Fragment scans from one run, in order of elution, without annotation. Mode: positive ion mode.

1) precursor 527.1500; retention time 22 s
138.0553; 1.00 / 204.0870; 0.57 / 365.1057; 0.42 / 168.0656; 0.26 / 126.0553; 0.26 / 279.0399; 0.09 / 186.0759; 0.08 / 277.0020; 0.07 / 516.8683; 0.07 / 366.1397; 0.07 / 177.1925; 0.06 / 144.0648; 0.06 / 158.9973; 0.06 / 75.0443; 0.06 / 217.0568; 0.06 / 191.0397; 0.06 / 193.8019; 0.06 / 195.9540; 0.06.

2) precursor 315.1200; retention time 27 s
149.0600; 1.00 / 105.0336; 0.16 / 150.0633; 0.11.

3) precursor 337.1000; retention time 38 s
337.1044; 1.00 / 195.1132; 0.15 / 313.9783; 0.03 / 239.9699; 0.02 / 316.1246; 0.02 / 93.0420; 0.01.

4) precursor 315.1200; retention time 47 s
149.0599; 1.00 / 105.0336; 0.15 / 150.0633; 0.11.

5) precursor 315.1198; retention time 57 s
149.0600; 1.00 / 105.0336; 0.17 / 150.0633; 0.10.

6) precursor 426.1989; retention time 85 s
180.0769; 1.00 / 181.0808; 0.10 / 140.0684; 0.10 / 321.1549; 0.09 / 293.1615; 0.08 / 134.0713; 0.06 / 225.1100; 0.05.

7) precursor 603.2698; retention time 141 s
415.1643; 1.00 / 245.0697; 0.94 / 263.0802; 0.47 / 416.1676; 0.19 / 227.0590; 0.18 / 246.0732; 0.09 / 264.0837; 0.04.

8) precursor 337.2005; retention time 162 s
337.1981; 1.00 / 85.0287; 0.06 / 109.0285; 0.06 / 125.0963; 0.06 / 107.0491; 0.05 / 99.0442; 0.05 / 147.1170; 0.05 / 109.0651; 0.05 / 149.0601; 0.05 / 107.0856; 0.04 / 123.0804; 0.04 / 93.0699; 0.04 / 95.0858; 0.03 / 143.1069; 0.03 / 81.0702; 0.03 / 69.0702; 0.03 / 319.1904; 0.03 / 97.0287; 0.03 / 135.0806; 0.03 / 95.0492; 0.03 / 125.0597; 0.03 / 151.0752; 0.03.

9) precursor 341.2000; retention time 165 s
99.0442; 1.00 / 135.0806; 0.90 / 109.0651; 0.84 / 95.0493; 0.80 / 107.0857; 0.75 / 153.0915; 0.73 / 125.0963; 0.73 / 111.0807; 0.70 / 93.0700; 0.68 / 143.1069; 0.65 / 95.0857; 0.65 / 87.0444; 0.63 / 155.1069; 0.61 / 305.1744; 0.61 / 81.0702; 0.61 / 123.0807; 0.59 / 127.1119; 0.52 / 71.0496; 0.51 / 151.0758; 0.46 / 149.0965; 0.46 / 165.0911; 0.45 / 97.0650; 0.44.

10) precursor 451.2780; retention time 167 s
451.2759; 1.00 / 125.0964; 0.24 / 99.0443; 0.22 / 241.1437; 0.20 / 245.1386; 0.17 / 107.0856; 0.15 / 95.0856; 0.15 / 227.1276; 0.13 / 393.2287; 0.12 / 109.1013; 0.12 / 81.0701; 0.12 / 335.1832; 0.12 / 119.0861; 0.12 / 123.0807; 0.12 / 95.0494; 0.12 / 133.1013; 0.11 / 97.1014; 0.11 / 89.0598; 0.11 / 105.0337; 0.10 / 109.0649; 0.10 / 161.0962; 0.10 / 189.1122; 0.09.

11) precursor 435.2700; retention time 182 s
435.2722; 1.00 / 193.1225; 0.26 / 99.0806; 0.24 / 125.0963; 0.21 / 291.1944; 0.18 / 107.0858; 0.17 / 293.1357; 0.16 / 95.0855; 0.16 / 97.1014; 0.15 / 99.0443; 0.14 / 81.0701; 0.14 / 93.0702; 0.13 / 227.1277; 0.13 / 109.1012; 0.12 / 67.0546; 0.12 / 95.0494; 0.11 / 276.1950; 0.11 / 117.0701; 0.11 / 109.0650; 0.11 / 165.0913; 0.11 / 189.1119; 0.10 / 121.1015; 0.10.

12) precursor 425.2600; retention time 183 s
95.0857; 1.00 / 99.0442; 0.89 / 125.0961; 0.82 / 149.0961; 0.78 / 109.0650; 0.76 / 59.0497; 0.75 / 107.0856; 0.71 / 81.0701; 0.69 / 181.0845; 0.67 / 123.0804; 0.64 / 109.1012; 0.59 / 183.1017; 0.58 / 89.0600; 0.55 / 97.0650; 0.52 / 111.0806; 0.51 / 153.0912; 0.50 / 121.1013; 0.50 / 93.0700; 0.49 / 135.0804; 0.46 / 71.0495; 0.46 / 127.0754; 0.46 / 133.1012; 0.45.

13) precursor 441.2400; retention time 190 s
441.2466; 1.00 / 99.0443; 0.17 / 59.0497; 0.15 / 95.0857; 0.14 / 107.0857; 0.13 / 125.0964; 0.13 / 139.1118; 0.12 / 156.0113; 0.12 / 101.0600; 0.12 / 89.0600; 0.11 / 81.0702; 0.11 / 109.0650; 0.10 / 127.0758; 0.10 / 93.0701; 0.09 / 285.0210; 0.09 / 123.0804; 0.09 / 95.0493; 0.09 / 127.1117; 0.09 / 155.1076; 0.09 / 109.1013; 0.08 / 119.0859; 0.08 / 151.0755; 0.08.

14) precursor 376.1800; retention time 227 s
179.0706; 1.00 / 163.0757; 0.98 / 105.0337; 0.40 / 121.0286; 0.39 / 164.0791; 0.10 / 118.0500; 0.10 / 180.0739; 0.10 / 125.0962; 0.05 / 335.2195; 0.05 / 84.0446; 0.04 / 123.1170; 0.04 / 72.0448; 0.03 / 106.0371; 0.03 / 81.0702; 0.03 / 107.0857; 0.03 / 122.0318; 0.03 / 83.0858; 0.03 / 55.0548; 0.03 / 95.0858; 0.03 / 69.0704; 0.02 / 57.0704; 0.02 / 86.0604; 0.02.

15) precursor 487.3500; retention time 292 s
469.3318; 1.00 / 470.3352; 0.38 / 423.3263; 0.24 / 315.1805; 0.18 / 89.0576; 0.14 / 133.0832; 0.12 / 165.0881; 0.11 / 121.0621; 0.11 / 424.3289; 0.08 / 441.3361; 0.07 / 95.0833; 0.07 / 217.1592; 0.07 / 285.1849; 0.06 / 73.0268; 0.06 / 137.1298; 0.06 / 71.0840; 0.06 / 89.0638; 0.06 / 85.0991; 0.05 / 57.0720; 0.05 / 109.0987; 0.05 / 57.0688; 0.04 / 71.0885; 0.04.

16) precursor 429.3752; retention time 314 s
411.3642; 1.00 / 95.0857; 0.94 / 429.3769; 0.78 / 109.1013; 0.66 / 57.0705; 0.65 / 81.0702; 0.63 / 69.0704; 0.59 / 83.0858; 0.57 / 71.0859; 0.53 / 175.1120; 0.52 / 97.1014; 0.48 / 85.1016; 0.46 / 107.0856; 0.43 / 121.1013; 0.39 / 159.1172; 0.37 / 123.1169; 0.36 / 412.3672; 0.35 / 393.3526; 0.35 / 93.0700; 0.35 / 147.1171; 0.33 / 119.0857; 0.33 / 111.1170; 0.32.

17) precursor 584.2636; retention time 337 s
299.1388; 1.00 / 300.1421; 0.23 / 286.1311; 0.22 / 227.1182; 0.06 / 287.1346; 0.06 / 271.1441; 0.03 / 584.2637; 0.03 / 271.1079; 0.03 / 211.0867; 0.03 / 269.1042; 0.03.

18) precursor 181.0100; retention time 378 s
116.9720; 1.00 / 139.9880; 0.96 / 140.9960; 0.20 / 98.9613; 0.09 / 125.9724; 0.05 / 164.0820; 0.05 / 117.9808; 0.04 / 140.0820; 0.03 / 57.9353; 0.03 / 148.9621; 0.03 / 138.1026; 0.03 / 141.0661; 0.03 / 114.9565; 0.03 / 171.9776; 0.02 / 139.0979; 0.02.

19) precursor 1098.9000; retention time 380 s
73.0651; 1.00 / 145.1224; 0.22 / 55.0548; 0.14.

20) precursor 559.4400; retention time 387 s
233.1151; 1.00 / 219.0992; 0.23 / 59.0496; 0.21 / 234.1199; 0.17.

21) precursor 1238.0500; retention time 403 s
643.5270; 1.00 / 617.5130; 0.73 / 644.5319; 0.20 / 618.5151; 0.18 / 626.0014; 0.05 / 404.8533; 0.04 / 72.0265; 0.04 / 313.2644; 0.04.

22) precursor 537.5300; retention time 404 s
282.2786; 1.00 / 281.2944; 0.33 / 299.3056; 0.21 / 283.2833; 0.18 / 299.0627; 0.03 / 537.5321; 0.02 / 521.8118; 0.02 / 161.0954; 0.02.

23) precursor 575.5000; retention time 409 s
575.5041; 1.00 / 235.1307; 0.44 / 227.2003; 0.18 / 264.2689; 0.06 / 101.0714; 0.04 / 368.8460; 0.03 / 484.1060; 0.02 / 118.0783; 0.02 / 103.0579; 0.02.

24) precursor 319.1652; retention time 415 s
319.1664; 1.00 / 82.9450; 0.10 / 184.8892; 0.06 / 90.9767; 0.03 / 80.9480; 0.02 / 262.1235; 0.02 / 240.0217; 0.02 / 89.0236; 0.02 / 241.8979; 0.02 / 60.9564; 0.02.

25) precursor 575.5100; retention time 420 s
264.2683; 1.00 / 575.5026; 0.90 / 236.2377; 0.18 / 235.1307; 0.16 / 282.2790; 0.14 / 252.2686; 0.05 / 101.0711; 0.04 / 64.9777; 0.03 / 56.0668; 0.03.

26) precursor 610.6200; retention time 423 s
282.2782; 1.00 / 310.3092; 0.93 / 281.2950; 0.39 / 309.3253; 0.30 / 565.5664; 0.27 / 299.3050; 0.23 / 327.3378; 0.23 / 283.2856; 0.17 / 311.3147; 0.15 / 566.5697; 0.11 / 57.0705; 0.07 / 89.0599; 0.03 / 328.3418; 0.03 / 95.0856; 0.02.

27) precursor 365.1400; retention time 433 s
365.1365; 1.00 / 90.9768; 0.26 / 158.9645; 0.04 / 159.9675; 0.04 / 73.0289; 0.02 / 263.9109; 0.02 / 116.0426; 0.02 / 87.9769; 0.02 / 56.0366; 0.01.

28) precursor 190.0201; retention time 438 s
104.0084; 1.00 / 87.9771; 0.67 / 105.0037; 0.32 / 148.0870; 0.15 / 125.0711; 0.14 / 107.0605; 0.13 / 172.0871; 0.11 / 121.9654; 0.08 / 149.0826; 0.08 / 173.0817; 0.07 / 62.9823; 0.07 / 149.0707; 0.05 / 84.0445; 0.05 / 150.1027; 0.05 / 73.0288; 0.04 / 149.9311; 0.04 / 121.9733; 0.04 / 108.9045; 0.04 / 66.0344; 0.04 / 108.0558; 0.03 / 149.1080; 0.03 / 120.9650; 0.03.

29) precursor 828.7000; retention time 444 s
264.2685; 1.00 / 252.2690; 0.19 / 265.2720; 0.15 / 282.2791; 0.08 / 630.6183; 0.06 / 631.6285; 0.03 / 121.1010; 0.02 / 292.2997; 0.02 / 81.0701; 0.02.

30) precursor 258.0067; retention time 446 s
87.9771; 1.00 / 104.0083; 0.69 / 190.0201; 0.22 / 147.0143; 0.17 / 105.0037; 0.10 / 80.9483; 0.08 / 90.9766; 0.06 / 148.0095; 0.05.

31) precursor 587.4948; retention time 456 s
587.4939; 1.00 / 331.2611; 0.13 / 425.0308; 0.03 / 278.1677; 0.03 / 397.9943; 0.02 / 78.9071; 0.02.

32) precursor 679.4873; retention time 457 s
327.2271; 1.00 / 611.4988; 0.59 / 329.2424; 0.57 / 328.2304; 0.21 / 59.0497; 0.17 / 612.5021; 0.16 / 495.2644; 0.05 / 330.2466; 0.05 / 87.0440; 0.04 / 267.1206; 0.04 / 383.1386; 0.04 / 117.0912; 0.03 / 595.3822; 0.03 / 81.0702; 0.03 / 115.0752; 0.03 / 256.7487; 0.03 / 234.9957; 0.03 / 50.0459; 0.02 / 50.9482; 0.02.

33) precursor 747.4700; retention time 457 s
327.2274; 1.00 / 611.4993; 0.68 / 329.2429; 0.55 / 612.5001; 0.31 / 184.0741; 0.10 / 330.2480; 0.08 / 328.2296; 0.07 / 311.2895; 0.06 / 59.0496; 0.06 / 110.9729; 0.04 / 232.9310; 0.04 / 457.9476; 0.04.

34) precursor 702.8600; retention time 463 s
226.9521; 1.00 / 90.9767; 0.57 / 184.0730; 0.53 / 158.9644; 0.47 / 362.9265; 0.11 / 64.9779; 0.10 / 479.5097; 0.06 / 574.8718; 0.06 / 138.0553; 0.06 / 225.0516; 0.05 / 600.0386; 0.05 / 181.1712; 0.05 / 133.9381; 0.05 / 177.9305; 0.05 / 94.9448; 0.05 / 217.0865; 0.04 / 131.9825; 0.04 / 93.0778; 0.04 / 66.9723; 0.04.

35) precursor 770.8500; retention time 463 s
184.0735; 1.00 / 86.0966; 0.14 / 90.9765; 0.11 / 195.0023; 0.11 / 138.0547; 0.06 / 262.2545; 0.04 / 95.0856; 0.03 / 89.0597; 0.03 / 146.9815; 0.03 / 518.8400; 0.03 / 530.4891; 0.03 / 185.0781; 0.03 / 97.1010; 0.03 / 125.0003; 0.03 / 155.9755; 0.03 / 538.7051; 0.03 / 98.0837; 0.03 / 76.9001; 0.03.

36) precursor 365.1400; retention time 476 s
365.1365; 1.00 / 272.8775; 0.20 / 290.8829; 0.05 / 300.8724; 0.05 / 90.9764; 0.04 / 254.8651; 0.04 / 325.8347; 0.04 / 359.9848; 0.04 / 336.8005; 0.03 / 207.7931; 0.03 / 293.8434; 0.03 / 296.0533; 0.03 / 56.0725; 0.02.

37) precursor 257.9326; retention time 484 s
225.8865; 1.00 / 207.8770; 1.00 / 84.9600; 0.98 / 235.9141; 0.94 / 235.8702; 0.79 / 257.9330; 0.79 / 197.8906; 0.72 / 180.8888; 0.65 / 140.0681; 0.64 / 253.8804; 0.58 / 89.0597; 0.57 / 171.1264; 0.50 / 95.0857; 0.50 / 87.8672; 0.48 / 218.2351; 0.44 / 113.9638; 0.42.

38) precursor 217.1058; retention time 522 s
217.1052; 1.00 / 149.0124; 0.47 / 177.0072; 0.44 / 194.9436; 0.25 / 131.0015; 0.20 / 155.0706; 0.16 / 173.0814; 0.15 / 111.0443; 0.14 / 157.0263; 0.11 / 167.0227; 0.08 / 176.9722; 0.07 / 195.0174; 0.05 / 105.0337; 0.04 / 129.0546; 0.03 / 56.9654; 0.03 / 83.0494; 0.03 / 125.0963; 0.02 / 146.9614; 0.02 / 55.0551; 0.02 / 154.0622; 0.02 / 199.0979; 0.02 / 101.0594; 0.02.

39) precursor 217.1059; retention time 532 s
217.1053; 1.00 / 149.0123; 0.55 / 177.0072; 0.43 / 194.9437; 0.23 / 131.0018; 0.22 / 155.0704; 0.16 / 173.0809; 0.15 / 167.0232; 0.12 / 111.0444; 0.11 / 157.0260; 0.09 / 195.0178; 0.08 / 176.9722; 0.08 / 56.9653; 0.03 / 129.0546; 0.03 / 105.0335; 0.03 / 194.9830; 0.03 / 83.0493; 0.02 / 89.0597; 0.02.

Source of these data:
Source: Homo sapiens
MS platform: Q Exactive
Run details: extract: ethanol-water (9:1); material: feces; time: day 14; method: C18 reverse phase, positive ESI, Q Exactive
MassIVE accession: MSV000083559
